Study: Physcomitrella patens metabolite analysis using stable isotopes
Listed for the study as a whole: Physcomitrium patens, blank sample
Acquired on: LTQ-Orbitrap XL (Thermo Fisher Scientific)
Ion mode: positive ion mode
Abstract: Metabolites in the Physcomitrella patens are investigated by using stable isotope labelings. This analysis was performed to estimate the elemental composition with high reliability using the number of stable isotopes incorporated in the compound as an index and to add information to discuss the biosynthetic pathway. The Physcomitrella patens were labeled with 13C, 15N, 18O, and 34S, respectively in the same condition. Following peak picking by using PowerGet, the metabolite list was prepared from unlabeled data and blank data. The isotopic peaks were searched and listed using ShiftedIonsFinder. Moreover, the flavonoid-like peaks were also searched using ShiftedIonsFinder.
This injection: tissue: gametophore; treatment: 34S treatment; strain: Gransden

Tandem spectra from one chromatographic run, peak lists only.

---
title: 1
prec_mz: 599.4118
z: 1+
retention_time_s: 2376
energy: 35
mz_array: [221.178, 261.157, 287.206, 364.314, 373.271, 377.151, 391.402, 401.403, 415.403, 441.303, 489.295, 493.294, 507.430, 525.472, 543.408, 545.494, 563.331, 581.388]
intensity_array: [12, 2, 3, 4, 2, 4, 4, 3, 3, 8, 3, 3, 100, 11, 15, 2, 10, 38]

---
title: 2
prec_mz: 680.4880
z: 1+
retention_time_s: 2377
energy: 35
mz_array: [424.424, 478.402, 479.392, 496.442, 499.436, 517.312, 537.375, 599.251, 615.639, 617.562, 633.399, 647.765, 648.495, 654.664, 660.719, 661.379, 662.329, 663.458]
intensity_array: [45, 23, 28, 49, 19, 32, 21, 40, 25, 22, 22, 32, 37, 20, 70, 89, 100, 31]

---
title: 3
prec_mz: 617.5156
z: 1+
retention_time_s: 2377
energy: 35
mz_array: [335.295, 337.289, 339.409, 377.330, 387.469, 403.250, 491.535, 505.439, 507.442, 519.420, 525.436, 533.415, 543.460, 547.443, 559.563, 561.576, 581.575, 599.449]
intensity_array: [5, 8, 5, 3, 3, 2, 3, 8, 5, 9, 23, 7, 18, 4, 4, 5, 3, 100]

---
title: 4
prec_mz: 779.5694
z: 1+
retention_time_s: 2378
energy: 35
mz_array: [401.479, 407.481, 445.318, 480.823, 498.451, 617.088, 617.697, 637.355, 638.447, 698.587, 707.612, 719.906, 725.353, 733.293, 735.391, 743.397, 746.907, 761.329]
intensity_array: [4, 4, 7, 6, 5, 17, 100, 6, 7, 6, 12, 4, 7, 11, 9, 25, 4, 56]

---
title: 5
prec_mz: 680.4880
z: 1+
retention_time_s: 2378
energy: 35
mz_array: [341.686, 377.993, 401.343, 424.337, 425.416, 478.427, 496.353, 497.401, 511.307, 540.065, 544.032, 583.421, 623.575, 637.168, 641.295, 645.574, 662.281, 663.383]
intensity_array: [24, 22, 22, 100, 23, 41, 83, 39, 46, 26, 17, 18, 30, 24, 19, 20, 24, 74]

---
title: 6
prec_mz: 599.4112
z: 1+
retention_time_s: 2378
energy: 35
mz_array: [203.256, 209.212, 221.157, 287.218, 355.409, 364.250, 373.401, 377.138, 391.380, 415.371, 441.343, 493.358, 507.364, 525.503, 543.455, 545.486, 563.431, 581.343]
intensity_array: [2, 3, 13, 2, 2, 3, 3, 3, 4, 5, 9, 6, 100, 11, 20, 3, 11, 38]

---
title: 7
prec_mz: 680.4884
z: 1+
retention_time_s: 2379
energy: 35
mz_array: [343.190, 421.718, 424.354, 466.438, 478.315, 496.366, 497.508, 516.469, 539.305, 550.378, 563.385, 587.265, 629.360, 630.267, 643.369, 661.219, 662.278, 663.353]
intensity_array: [19, 19, 81, 20, 42, 47, 51, 41, 31, 33, 22, 19, 25, 31, 20, 100, 82, 71]

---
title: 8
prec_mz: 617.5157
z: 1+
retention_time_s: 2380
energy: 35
mz_array: [261.184, 335.299, 337.391, 339.404, 387.284, 477.469, 491.524, 505.508, 507.331, 519.475, 525.557, 533.497, 542.847, 543.462, 547.454, 561.702, 581.538, 599.424]
intensity_array: [3, 5, 5, 5, 3, 3, 5, 7, 4, 7, 18, 8, 3, 14, 3, 3, 4, 100]

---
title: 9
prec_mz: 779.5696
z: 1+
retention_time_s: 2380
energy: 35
mz_array: [407.290, 445.857, 481.246, 586.301, 616.932, 617.601, 637.526, 638.584, 663.348, 669.629, 687.444, 707.602, 719.472, 725.307, 733.126, 736.517, 743.548, 761.356]
intensity_array: [8, 5, 13, 6, 5, 100, 6, 4, 4, 5, 6, 8, 4, 14, 5, 4, 22, 84]

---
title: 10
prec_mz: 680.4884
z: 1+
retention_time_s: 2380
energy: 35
mz_array: [325.011, 369.190, 424.383, 425.306, 451.494, 457.302, 478.473, 496.465, 497.384, 501.777, 507.709, 509.457, 538.544, 583.401, 589.293, 621.459, 651.912, 663.553]
intensity_array: [17, 19, 98, 19, 36, 19, 33, 51, 58, 31, 23, 31, 34, 24, 18, 20, 17, 100]

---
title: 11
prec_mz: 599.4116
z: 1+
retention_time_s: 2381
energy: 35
mz_array: [203.186, 221.066, 247.247, 287.221, 299.142, 355.248, 377.200, 389.385, 391.303, 415.372, 441.265, 493.421, 507.421, 525.384, 543.495, 563.430, 571.205, 581.408]
intensity_array: [3, 16, 3, 3, 3, 3, 4, 3, 4, 4, 7, 3, 100, 12, 20, 8, 5, 40]

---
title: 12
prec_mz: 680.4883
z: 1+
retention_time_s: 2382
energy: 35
mz_array: [367.257, 424.397, 425.472, 441.410, 478.348, 496.370, 497.370, 539.478, 557.527, 581.461, 597.144, 629.513, 635.402, 636.739, 648.910, 661.162, 662.431, 663.490]
intensity_array: [19, 73, 20, 21, 32, 56, 45, 31, 18, 18, 18, 20, 18, 19, 23, 100, 91, 68]

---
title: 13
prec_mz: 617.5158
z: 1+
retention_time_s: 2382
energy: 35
mz_array: [261.200, 263.263, 335.320, 337.247, 339.338, 417.352, 431.423, 491.474, 505.454, 507.536, 519.471, 525.462, 533.509, 543.585, 547.529, 561.460, 581.456, 599.452]
intensity_array: [2, 3, 5, 7, 5, 3, 3, 4, 6, 4, 10, 18, 7, 16, 4, 5, 5, 100]

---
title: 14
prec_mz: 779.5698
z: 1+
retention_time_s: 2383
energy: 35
mz_array: [481.300, 498.927, 499.574, 547.746, 569.569, 609.516, 617.525, 639.066, 643.601, 669.751, 687.771, 725.381, 733.362, 735.346, 742.633, 743.495, 760.742, 761.344]
intensity_array: [17, 5, 5, 4, 4, 4, 100, 6, 5, 6, 5, 16, 5, 6, 7, 23, 4, 69]

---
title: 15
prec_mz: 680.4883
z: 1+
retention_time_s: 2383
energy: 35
mz_array: [358.229, 409.463, 411.072, 424.374, 425.451, 451.407, 478.394, 479.279, 496.335, 497.275, 498.573, 538.915, 565.546, 620.945, 627.344, 645.316, 663.016, 663.632]
intensity_array: [18, 14, 14, 79, 42, 17, 19, 13, 65, 57, 17, 20, 18, 34, 15, 51, 54, 100]

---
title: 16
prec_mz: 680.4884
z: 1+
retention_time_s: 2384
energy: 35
mz_array: [277.327, 319.225, 367.213, 376.313, 382.927, 424.395, 442.018, 478.458, 496.293, 497.459, 499.368, 517.295, 535.466, 598.022, 623.860, 642.551, 661.284, 662.357]
intensity_array: [16, 11, 16, 16, 12, 100, 13, 26, 94, 18, 11, 12, 40, 12, 20, 12, 24, 87]

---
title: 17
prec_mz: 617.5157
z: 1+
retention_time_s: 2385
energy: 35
mz_array: [261.195, 335.362, 337.396, 339.324, 345.386, 359.386, 373.439, 491.387, 505.499, 507.613, 519.436, 525.464, 533.528, 543.529, 547.539, 561.464, 581.416, 599.448]
intensity_array: [2, 4, 7, 4, 2, 3, 3, 5, 7, 4, 8, 18, 6, 14, 3, 5, 4, 100]

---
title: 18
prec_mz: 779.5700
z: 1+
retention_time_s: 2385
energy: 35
mz_array: [365.351, 389.277, 445.393, 481.362, 499.407, 519.524, 617.527, 634.436, 638.492, 642.340, 644.673, 707.332, 720.158, 733.458, 735.223, 743.459, 760.712, 761.495]
intensity_array: [4, 5, 4, 8, 7, 4, 100, 5, 4, 4, 5, 10, 5, 6, 4, 32, 11, 64]

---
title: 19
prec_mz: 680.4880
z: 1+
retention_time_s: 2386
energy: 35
mz_array: [277.180, 370.319, 374.310, 424.340, 467.308, 478.297, 496.310, 497.753, 507.188, 521.752, 534.366, 535.176, 538.805, 614.290, 643.960, 661.414, 662.509, 670.906]
intensity_array: [15, 12, 12, 69, 19, 45, 100, 15, 13, 13, 14, 13, 18, 20, 18, 29, 91, 36]

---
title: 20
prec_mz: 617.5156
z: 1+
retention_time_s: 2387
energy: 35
mz_array: [261.257, 263.273, 335.306, 337.293, 339.379, 421.459, 431.405, 491.407, 505.438, 507.519, 519.440, 525.483, 533.471, 543.428, 547.459, 561.558, 581.661, 599.481]
intensity_array: [3, 3, 4, 6, 7, 2, 2, 5, 7, 5, 9, 21, 8, 16, 3, 6, 4, 100]

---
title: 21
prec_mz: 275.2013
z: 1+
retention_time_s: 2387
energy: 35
mz_array: [119.062, 123.046, 133.150, 135.151, 137.145, 159.116, 173.123, 175.156, 183.194, 191.150, 199.202, 201.183, 213.251, 215.212, 217.213, 219.171, 239.169, 257.203]
intensity_array: [10, 7, 7, 5, 10, 5, 14, 5, 6, 6, 9, 8, 10, 6, 12, 5, 22, 100]

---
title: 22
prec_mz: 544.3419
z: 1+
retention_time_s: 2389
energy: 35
mz_array: [184.216, 526.353]
intensity_array: [100, 80]

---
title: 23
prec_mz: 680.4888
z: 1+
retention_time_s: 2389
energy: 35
mz_array: [277.159, 361.329, 421.298, 424.341, 461.429, 478.242, 496.347, 524.425, 535.338, 537.519, 549.278, 600.896, 613.266, 617.174, 624.398, 661.260, 662.333, 671.121]
intensity_array: [11, 15, 13, 100, 16, 44, 75, 12, 13, 18, 17, 12, 13, 26, 19, 14, 69, 23]

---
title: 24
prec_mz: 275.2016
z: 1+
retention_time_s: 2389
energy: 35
mz_array: [119.081, 123.154, 133.153, 135.121, 137.075, 159.188, 173.109, 183.140, 187.218, 191.153, 197.141, 199.131, 201.196, 213.248, 215.256, 217.220, 239.193, 257.182]
intensity_array: [11, 8, 7, 5, 8, 5, 17, 8, 7, 6, 4, 9, 8, 13, 5, 11, 24, 100]

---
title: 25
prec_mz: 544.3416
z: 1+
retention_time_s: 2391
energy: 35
mz_array: [184.081, 526.373]
intensity_array: [100, 79]

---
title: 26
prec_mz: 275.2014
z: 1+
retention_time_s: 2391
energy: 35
mz_array: [123.160, 133.110, 135.056, 137.132, 157.051, 159.153, 173.128, 175.185, 183.167, 191.159, 197.174, 201.095, 213.168, 215.133, 217.153, 219.215, 239.201, 257.199]
intensity_array: [7, 7, 6, 6, 4, 5, 17, 4, 6, 7, 5, 7, 12, 5, 8, 5, 25, 100]

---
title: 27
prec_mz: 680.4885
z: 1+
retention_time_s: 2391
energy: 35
mz_array: [210.066, 241.269, 277.078, 343.350, 394.796, 424.353, 443.420, 467.053, 478.405, 496.323, 534.567, 535.371, 538.802, 606.023, 613.718, 647.373, 661.445, 662.534]
intensity_array: [16, 14, 21, 12, 16, 94, 19, 14, 42, 94, 20, 11, 12, 11, 12, 14, 52, 100]

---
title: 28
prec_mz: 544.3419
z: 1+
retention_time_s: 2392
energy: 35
mz_array: [184.087, 185.056, 526.407, 527.395]
intensity_array: [100, 4, 70, 18]

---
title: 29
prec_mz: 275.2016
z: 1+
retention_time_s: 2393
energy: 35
mz_array: [109.048, 119.121, 123.089, 135.049, 137.177, 157.105, 159.096, 173.157, 175.093, 183.167, 187.171, 191.116, 197.040, 201.093, 213.197, 217.165, 219.093, 257.190]
intensity_array: [5, 13, 8, 5, 5, 4, 5, 20, 6, 8, 8, 8, 5, 6, 13, 6, 5, 100]

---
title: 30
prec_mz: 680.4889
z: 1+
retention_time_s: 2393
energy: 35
mz_array: [269.305, 277.130, 278.227, 424.273, 478.435, 496.378, 518.121, 535.073, 539.307, 598.742, 623.391, 628.922, 634.373, 644.659, 648.219, 661.901, 662.671, 671.970]
intensity_array: [17, 31, 14, 80, 20, 100, 13, 48, 18, 16, 13, 13, 21, 20, 19, 56, 22, 14]

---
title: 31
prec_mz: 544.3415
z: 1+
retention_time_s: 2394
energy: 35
mz_array: [184.047, 185.103, 526.328, 527.396]
intensity_array: [100, 4, 69, 20]

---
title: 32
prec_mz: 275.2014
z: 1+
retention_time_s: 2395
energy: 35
mz_array: [109.107, 119.050, 133.167, 135.139, 137.137, 159.177, 173.116, 183.180, 187.237, 191.213, 197.130, 199.170, 201.181, 213.247, 217.214, 219.208, 239.217, 257.146]
intensity_array: [4, 12, 7, 6, 5, 4, 19, 7, 6, 8, 5, 8, 7, 13, 6, 5, 24, 100]

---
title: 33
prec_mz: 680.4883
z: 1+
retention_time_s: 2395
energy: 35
mz_array: [277.113, 337.320, 375.031, 379.333, 424.306, 442.250, 478.432, 496.404, 502.314, 518.512, 558.433, 593.545, 599.221, 626.376, 635.538, 641.882, 661.473, 662.380]
intensity_array: [24, 12, 11, 10, 71, 26, 16, 85, 12, 9, 16, 13, 19, 10, 10, 9, 36, 100]

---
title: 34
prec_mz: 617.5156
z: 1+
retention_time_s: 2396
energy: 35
mz_array: [261.254, 303.297, 335.295, 337.290, 387.314, 491.307, 505.480, 507.550, 515.323, 519.474, 525.422, 533.561, 543.546, 547.496, 559.507, 561.546, 581.555, 599.452]
intensity_array: [3, 2, 4, 6, 3, 3, 7, 3, 2, 9, 19, 7, 16, 3, 2, 5, 3, 100]

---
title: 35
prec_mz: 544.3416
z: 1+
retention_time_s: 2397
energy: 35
mz_array: [184.093, 185.152, 526.351, 527.370]
intensity_array: [100, 4, 68, 19]

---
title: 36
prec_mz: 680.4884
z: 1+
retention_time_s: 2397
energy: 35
mz_array: [277.247, 370.665, 394.260, 424.059, 424.676, 478.321, 496.524, 535.476, 539.371, 611.040, 620.603, 630.575, 634.299, 635.445, 644.684, 647.536, 661.614, 662.425]
intensity_array: [37, 20, 23, 37, 31, 50, 100, 69, 17, 20, 20, 31, 25, 45, 60, 24, 37, 74]

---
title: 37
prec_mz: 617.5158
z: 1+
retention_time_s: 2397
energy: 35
mz_array: [275.282, 335.344, 337.384, 339.403, 363.315, 477.425, 491.426, 505.527, 507.445, 519.458, 525.518, 533.393, 543.494, 547.394, 559.481, 561.499, 581.598, 599.456]
intensity_array: [2, 4, 6, 7, 2, 3, 4, 7, 4, 8, 23, 9, 15, 4, 3, 5, 4, 100]

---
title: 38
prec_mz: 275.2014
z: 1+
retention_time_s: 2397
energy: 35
mz_array: [109.103, 119.155, 123.150, 133.110, 135.141, 137.149, 159.202, 173.201, 175.141, 183.132, 187.165, 191.158, 197.174, 199.182, 201.137, 219.100, 239.180, 257.222]
intensity_array: [4, 13, 9, 7, 6, 4, 4, 16, 4, 6, 8, 7, 5, 8, 7, 5, 24, 100]

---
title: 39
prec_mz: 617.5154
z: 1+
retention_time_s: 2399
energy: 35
mz_array: [261.303, 335.325, 337.341, 339.315, 491.340, 505.425, 519.427, 525.482, 526.453, 533.409, 543.424, 544.470, 547.296, 561.470, 581.456, 597.364, 599.460, 600.469]
intensity_array: [4, 5, 8, 8, 5, 6, 7, 19, 6, 5, 16, 5, 5, 5, 6, 4, 100, 28]

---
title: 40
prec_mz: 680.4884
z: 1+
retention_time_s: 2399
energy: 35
mz_array: [340.268, 358.081, 424.413, 442.276, 444.713, 478.509, 496.451, 497.509, 518.058, 535.076, 539.413, 613.882, 629.399, 634.641, 635.722, 648.520, 661.606, 662.446]
intensity_array: [16, 11, 100, 13, 16, 39, 52, 15, 16, 25, 24, 19, 11, 27, 12, 24, 32, 64]

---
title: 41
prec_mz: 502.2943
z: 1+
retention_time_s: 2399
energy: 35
mz_array: [269.333, 287.355, 361.292, 441.271, 443.272, 484.124]
intensity_array: [7, 7, 59, 10, 12, 100]

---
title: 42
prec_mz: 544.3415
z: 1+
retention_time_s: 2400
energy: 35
mz_array: [184.060, 526.325]
intensity_array: [100, 84]

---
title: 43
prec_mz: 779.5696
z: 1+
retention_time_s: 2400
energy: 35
mz_array: [337.276, 367.283, 407.170, 463.337, 481.257, 499.336, 533.656, 617.045, 617.666, 651.570, 697.244, 707.587, 725.529, 733.386, 743.096, 743.754, 761.325, 769.961]
intensity_array: [8, 5, 18, 13, 14, 7, 5, 34, 100, 6, 9, 16, 13, 11, 28, 11, 95, 6]

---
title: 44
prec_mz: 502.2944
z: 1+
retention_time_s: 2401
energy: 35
mz_array: [269.276, 330.397, 361.232, 362.279, 441.219, 442.197, 443.349, 459.324, 484.136, 485.209]
intensity_array: [6, 2, 54, 9, 10, 3, 5, 2, 100, 16]

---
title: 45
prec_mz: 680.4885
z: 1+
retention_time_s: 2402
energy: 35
mz_array: [369.341, 424.400, 442.229, 471.038, 478.417, 496.364, 518.447, 539.413, 598.590, 602.915, 634.461, 643.789, 644.545, 647.353, 648.229, 661.660, 662.393, 671.198]
intensity_array: [11, 80, 32, 10, 46, 66, 13, 40, 33, 16, 20, 13, 31, 22, 10, 20, 100, 31]

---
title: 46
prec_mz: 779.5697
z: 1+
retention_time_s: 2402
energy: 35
mz_array: [253.068, 365.125, 407.207, 445.474, 468.490, 481.275, 581.261, 616.948, 617.577, 637.409, 671.619, 689.336, 725.471, 735.630, 736.843, 743.417, 760.729, 761.424]
intensity_array: [3, 4, 7, 3, 3, 4, 4, 8, 100, 3, 3, 4, 10, 5, 4, 25, 11, 80]

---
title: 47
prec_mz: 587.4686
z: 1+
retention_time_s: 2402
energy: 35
mz_array: [309.384, 311.348, 335.395, 397.333, 411.325, 461.445, 463.382, 471.482, 475.440, 477.384, 489.393, 495.429, 503.389, 513.530, 517.557, 531.540, 551.380, 569.392]
intensity_array: [4, 4, 4, 4, 3, 4, 5, 3, 10, 11, 11, 33, 10, 12, 4, 4, 4, 100]

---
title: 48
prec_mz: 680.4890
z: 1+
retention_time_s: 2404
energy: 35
mz_array: [277.313, 339.105, 340.185, 424.345, 478.341, 496.453, 517.448, 539.387, 598.299, 616.466, 636.342, 643.060, 644.499, 647.297, 661.629, 662.443, 663.046, 671.006]
intensity_array: [22, 12, 12, 38, 24, 53, 19, 14, 23, 10, 19, 11, 11, 15, 100, 45, 12, 13]

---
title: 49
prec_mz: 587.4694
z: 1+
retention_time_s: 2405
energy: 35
mz_array: [309.370, 311.375, 333.279, 335.244, 337.287, 383.443, 449.396, 461.383, 463.312, 475.389, 477.368, 489.474, 495.494, 503.462, 513.405, 517.347, 531.523, 569.459]
intensity_array: [5, 4, 4, 6, 4, 4, 4, 5, 4, 10, 14, 12, 38, 8, 13, 6, 7, 100]

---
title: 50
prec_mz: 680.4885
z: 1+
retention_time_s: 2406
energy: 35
mz_array: [277.256, 278.089, 357.956, 424.379, 478.443, 496.460, 497.369, 516.417, 538.489, 539.375, 549.876, 586.643, 600.010, 647.657, 648.899, 657.468, 661.468, 662.393]
intensity_array: [43, 37, 29, 95, 44, 33, 15, 19, 19, 33, 21, 20, 29, 39, 13, 19, 57, 100]

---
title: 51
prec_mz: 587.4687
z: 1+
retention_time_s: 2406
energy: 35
mz_array: [309.263, 335.297, 383.329, 421.316, 435.297, 461.294, 463.347, 471.434, 475.396, 477.405, 489.537, 495.437, 503.474, 513.386, 517.375, 531.415, 551.510, 569.412]
intensity_array: [5, 4, 3, 3, 3, 3, 3, 4, 7, 10, 9, 32, 8, 12, 5, 5, 4, 100]

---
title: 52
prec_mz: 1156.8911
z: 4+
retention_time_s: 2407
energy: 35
mz_array: [837.303, 922.559, 1094.713, 1097.305, 1206.664, 1256.384, 1262.250, 1349.736, 1380.949, 1381.710, 1394.893, 1413.552, 1422.338, 1427.807, 1459.400, 1465.197, 1465.850, 1893.331]
intensity_array: [14, 37, 18, 19, 22, 14, 24, 16, 28, 36, 13, 12, 20, 51, 32, 100, 30, 20]

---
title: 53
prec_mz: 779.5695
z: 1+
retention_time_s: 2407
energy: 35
mz_array: [255.254, 389.182, 407.265, 463.213, 483.182, 499.382, 527.339, 533.546, 616.919, 617.592, 641.165, 689.446, 701.548, 725.452, 733.176, 743.559, 751.754, 761.307]
intensity_array: [5, 5, 4, 4, 3, 4, 3, 4, 11, 100, 4, 4, 5, 14, 4, 16, 4, 71]

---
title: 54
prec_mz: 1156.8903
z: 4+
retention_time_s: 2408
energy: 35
mz_array: [788.206, 1024.064, 1044.053, 1056.080, 1066.515, 1095.044, 1097.637, 1099.040, 1138.495, 1210.381, 1252.661, 1262.670, 1357.040, 1381.317, 1427.589, 1465.305, 1489.730, 1894.063]
intensity_array: [29, 29, 61, 24, 68, 30, 60, 48, 26, 25, 43, 58, 29, 85, 84, 100, 42, 81]

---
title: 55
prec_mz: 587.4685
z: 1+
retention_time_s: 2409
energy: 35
mz_array: [311.347, 333.345, 335.389, 383.357, 397.311, 449.418, 461.380, 463.398, 475.446, 477.397, 489.357, 495.425, 503.450, 513.396, 517.507, 531.489, 551.686, 569.423]
intensity_array: [4, 4, 5, 3, 3, 4, 3, 5, 9, 11, 13, 33, 10, 13, 5, 5, 4, 100]

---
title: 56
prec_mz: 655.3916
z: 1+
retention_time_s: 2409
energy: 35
mz_array: [313.309, 331.145, 367.272, 398.488, 424.355, 475.328, 483.346, 492.900, 497.552, 557.431, 561.619, 562.684, 595.132, 611.494, 619.278, 623.326, 636.583, 637.442]
intensity_array: [12, 29, 5, 5, 5, 15, 7, 7, 5, 7, 6, 5, 10, 6, 9, 16, 40, 100]

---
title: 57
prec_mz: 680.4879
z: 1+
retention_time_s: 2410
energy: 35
mz_array: [277.187, 339.175, 424.381, 455.154, 478.290, 496.240, 497.155, 531.037, 550.496, 598.450, 619.892, 634.197, 644.113, 648.536, 653.210, 661.646, 662.499, 663.262]
intensity_array: [74, 16, 66, 19, 58, 100, 36, 16, 19, 29, 30, 20, 19, 39, 16, 79, 88, 34]

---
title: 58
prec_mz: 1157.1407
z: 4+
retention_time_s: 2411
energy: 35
mz_array: [921.813, 922.676, 923.456, 1099.374, 1100.277, 1214.263, 1215.342, 1262.809, 1263.635, 1381.278, 1381.911, 1382.593, 1394.759, 1427.481, 1428.304, 1465.382, 1466.275, 1895.255]
intensity_array: [14, 29, 10, 15, 11, 13, 14, 14, 10, 29, 14, 21, 16, 21, 51, 83, 100, 13]

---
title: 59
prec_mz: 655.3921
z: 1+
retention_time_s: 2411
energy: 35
mz_array: [313.385, 331.155, 373.674, 379.236, 407.265, 475.282, 495.698, 512.400, 517.174, 561.567, 562.513, 563.552, 595.167, 596.313, 619.344, 623.215, 636.562, 637.363]
intensity_array: [7, 20, 6, 5, 5, 11, 5, 4, 5, 6, 14, 4, 20, 5, 8, 27, 27, 100]

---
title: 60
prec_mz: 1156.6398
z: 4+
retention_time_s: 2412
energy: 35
mz_array: [419.360, 497.464, 594.559, 694.622, 715.237, 829.490, 861.827, 866.134, 994.810, 995.955, 1071.573, 1091.759, 1113.054, 1138.839, 1139.830, 1350.919, 1381.070, 1427.170]
intensity_array: [12, 10, 63, 12, 22, 59, 23, 34, 9, 39, 19, 56, 41, 50, 33, 100, 66, 67]

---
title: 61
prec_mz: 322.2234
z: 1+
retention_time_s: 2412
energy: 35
mz_array: [305.007]
intensity_array: [100]

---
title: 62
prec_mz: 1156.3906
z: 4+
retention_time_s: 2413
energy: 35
mz_array: [837.298, 922.048, 922.784, 923.478, 1020.629, 1097.657, 1098.642, 1214.779, 1263.207, 1267.851, 1381.464, 1382.371, 1394.981, 1427.575, 1428.561, 1465.299, 1466.258, 1894.772]
intensity_array: [14, 32, 25, 12, 14, 11, 16, 14, 23, 13, 51, 31, 14, 38, 63, 97, 100, 14]

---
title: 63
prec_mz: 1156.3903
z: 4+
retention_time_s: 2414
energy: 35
mz_array: [921.969, 922.891, 1094.810, 1097.998, 1099.123, 1213.776, 1214.795, 1262.927, 1381.520, 1394.766, 1422.176, 1428.001, 1428.770, 1465.266, 1465.984, 1524.362, 1893.411, 1894.801]
intensity_array: [38, 22, 15, 17, 36, 30, 18, 23, 75, 24, 16, 83, 20, 78, 100, 13, 18, 14]

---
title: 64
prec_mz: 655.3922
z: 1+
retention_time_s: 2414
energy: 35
mz_array: [263.295, 313.219, 331.034, 355.317, 475.194, 482.949, 514.814, 544.521, 563.601, 581.143, 595.109, 618.995, 623.158, 624.225, 636.564, 637.390, 645.672, 646.281]
intensity_array: [8, 12, 17, 11, 15, 10, 9, 8, 9, 8, 11, 21, 30, 10, 53, 100, 9, 11]

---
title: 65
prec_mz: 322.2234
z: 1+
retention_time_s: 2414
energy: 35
mz_array: [305.021]
intensity_array: [100]

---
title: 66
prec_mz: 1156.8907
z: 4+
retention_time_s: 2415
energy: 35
mz_array: [837.300, 921.813, 922.751, 1097.620, 1098.699, 1099.674, 1214.555, 1262.879, 1267.401, 1381.336, 1382.385, 1394.678, 1427.651, 1428.381, 1429.204, 1465.524, 1466.510, 1894.174]
intensity_array: [8, 14, 27, 8, 13, 10, 18, 19, 10, 25, 19, 7, 31, 28, 7, 100, 33, 16]

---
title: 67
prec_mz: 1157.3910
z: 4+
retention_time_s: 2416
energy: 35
mz_array: [837.331, 875.166, 921.807, 922.438, 923.115, 1024.970, 1055.869, 1098.385, 1213.564, 1214.707, 1262.819, 1267.554, 1268.347, 1381.413, 1382.204, 1428.153, 1465.625, 1894.158]
intensity_array: [14, 8, 10, 10, 18, 8, 9, 15, 9, 21, 24, 10, 9, 37, 13, 53, 100, 17]

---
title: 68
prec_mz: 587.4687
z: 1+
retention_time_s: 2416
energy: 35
mz_array: [309.313, 311.279, 335.298, 337.387, 357.437, 397.407, 461.411, 463.312, 475.429, 477.499, 489.384, 495.457, 503.352, 513.512, 517.569, 531.462, 551.461, 569.452]
intensity_array: [4, 4, 5, 4, 4, 4, 4, 4, 10, 11, 14, 35, 8, 13, 6, 6, 4, 100]

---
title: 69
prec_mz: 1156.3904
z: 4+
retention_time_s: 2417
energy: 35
mz_array: [493.352, 496.455, 562.582, 569.305, 659.278, 716.531, 746.642, 775.341, 873.667, 994.493, 1015.343, 1050.592, 1101.161, 1107.714, 1113.014]
intensity_array: [31, 65, 20, 13, 11, 11, 31, 20, 11, 69, 18, 15, 100, 13, 47]

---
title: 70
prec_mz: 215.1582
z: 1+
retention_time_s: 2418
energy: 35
mz_array: [74.008, 75.107, 88.070, 115.997, 116.979]
intensity_array: [100, 4, 3, 48, 3]

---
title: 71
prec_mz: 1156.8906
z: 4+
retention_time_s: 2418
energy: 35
mz_array: [838.683, 922.078, 1023.701, 1055.747, 1066.369, 1101.272, 1113.767, 1135.391, 1211.113, 1262.730, 1289.195, 1291.855, 1292.720, 1357.536, 1381.162, 1437.142, 1459.503, 1465.381]
intensity_array: [10, 19, 16, 13, 15, 13, 12, 10, 10, 9, 10, 9, 17, 25, 32, 12, 14, 100]

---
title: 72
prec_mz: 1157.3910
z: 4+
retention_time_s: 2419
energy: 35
mz_array: [922.183, 923.065, 1020.872, 1024.584, 1066.875, 1095.069, 1097.595, 1099.062, 1214.654, 1256.882, 1262.847, 1266.447, 1381.198, 1382.266, 1395.209, 1428.024, 1465.694, 1894.133]
intensity_array: [22, 17, 7, 10, 7, 18, 13, 7, 15, 12, 27, 9, 35, 17, 9, 56, 100, 18]

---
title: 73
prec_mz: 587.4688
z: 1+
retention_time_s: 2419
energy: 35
mz_array: [309.276, 311.329, 333.279, 335.398, 397.397, 415.430, 461.409, 463.390, 475.509, 477.434, 489.450, 495.495, 503.458, 513.505, 517.387, 531.505, 551.501, 569.390]
intensity_array: [5, 4, 4, 5, 3, 4, 4, 4, 8, 12, 13, 32, 9, 13, 4, 6, 3, 100]

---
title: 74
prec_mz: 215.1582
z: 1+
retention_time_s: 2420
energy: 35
mz_array: [74.028, 88.063, 116.001, 117.060]
intensity_array: [100, 3, 44, 3]
